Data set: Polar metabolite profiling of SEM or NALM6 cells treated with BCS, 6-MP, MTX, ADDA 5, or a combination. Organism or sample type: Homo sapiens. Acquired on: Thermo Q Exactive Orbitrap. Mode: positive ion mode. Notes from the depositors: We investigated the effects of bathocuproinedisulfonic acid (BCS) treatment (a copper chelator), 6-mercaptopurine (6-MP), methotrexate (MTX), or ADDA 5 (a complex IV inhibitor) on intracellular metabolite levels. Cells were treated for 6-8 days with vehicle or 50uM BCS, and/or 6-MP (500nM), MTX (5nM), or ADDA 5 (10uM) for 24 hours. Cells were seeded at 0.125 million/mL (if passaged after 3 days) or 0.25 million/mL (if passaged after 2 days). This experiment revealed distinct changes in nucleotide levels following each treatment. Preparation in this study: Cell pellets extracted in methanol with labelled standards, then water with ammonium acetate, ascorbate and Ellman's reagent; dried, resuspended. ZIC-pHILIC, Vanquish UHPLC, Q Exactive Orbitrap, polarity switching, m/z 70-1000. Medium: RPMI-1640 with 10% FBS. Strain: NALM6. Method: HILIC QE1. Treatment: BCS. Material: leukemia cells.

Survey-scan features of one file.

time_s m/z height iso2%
391 412.389 1.3e5 -
391 275.073 1.1e5 -
391 131.085 1.1e5 -
391 380.090 1.0e5 -
391 144.076 9.9e4 -
391 290.240 9.5e4 -
393 322.076 9.0e5 -
393 404.129 8.0e5 -
393 525.146 8.0e5 -
393 761.587 4.8e5 -
393 260.076 4.7e5 -
393 348.092 3.9e5 -
393 358.367 3.2e5 -
393 281.139 3.1e5 -
393 264.071 2.7e5 -
393 370.167 2.3e5 -
393 379.086 2.3e5 -
393 247.128 2.1e5 -
393 787.602 2.0e5 -
393 315.081 2.0e5 -
393 367.017 1.9e5 -
393 371.108 1.8e5 -
393 503.229 1.7e5 -
393 87.055 1.4e5 -
393 147.091 1.4e5 -
394 149.026 7.8e5 -
394 417.113 3.9e5 -
394 346.087 2.5e5 -
396 138.091 1.2e5 -
396 154.080 1.1e5 -
398 124.093 7.9e5 -
398 124.050 4.5e5 -
398 318.079 3.0e5 -
398 139.073 2.7e5 -
398 99.068 1.5e5 -
398 154.043 1.4e5 -
398 190.107 1.4e5 -
398 103.086 1.2e5 -
398 188.035 9.1e4 -
398 507.259 8.7e4 -
399 144.065 5.8e5 -
399 243.097 5.2e5 -
399 256.045 3.6e5 -
399 435.219 3.5e5 -
399 230.065 3.3e5 -
399 242.065 2.9e5 -
399 279.118 2.9e5 -
399 163.097 2.3e5 -
399 199.107 1.9e5 -
399 225.086 1.5e5 -
399 375.103 1.5e5 -
399 239.148 1.4e5 -
399 251.185 1.4e5 -
399 139.086 1.2e5 -
399 202.180 1.1e5 -
399 452.245 1.1e5 -
399 104.107 9.4e4 -
401 548.227 1.1e5 -
402 721.505 4.3e5 -
402 124.102 2.0e5 -
402 109.039 1.9e5 -
402 243.047 1.5e5 -
404 225.048 6.3e5 -
404 810.131 2.2e5 -
404 436.222 1.0e5 -
404 234.148 9.5e4 -
406 121.039 6.2e5 -
406 204.086 5.8e5 -
406 216.050 2.5e5 -
406 419.112 1.2e5 -
406 272.076 1.1e5 -
406 306.118 1.0e5 -
406 152.081 7.9e4 -
407 178.071 7.6e5 -
407 104.070 5.4e5 -
407 88.112 4.2e5 -
407 89.034 3.5e5 -
407 204.063 1.8e5 -
407 522.251 1.2e5 -
407 229.199 1.0e5 -
407 305.001 1.0e5 -
407 135.101 8.9e4 -
407 112.075 8.2e4 -
407 172.141 7.6e4 -
409 248.076 8.7e5 -
409 216.086 8.4e5 -
409 269.039 7.8e5 -
409 294.081 4.8e5 -
409 76.039 4.8e5 -
409 396.198 2.5e5 -
409 209.003 2.2e5 -
409 332.075 2.0e5 -
409 320.097 1.9e5 -
409 100.082 1.7e5 -
409 219.061 1.7e5 -
409 119.081 1.4e5 -
409 403.118 1.4e5 -
409 98.984 1.3e5 -
409 330.336 1.2e5 -
409 187.060 1.2e5 -
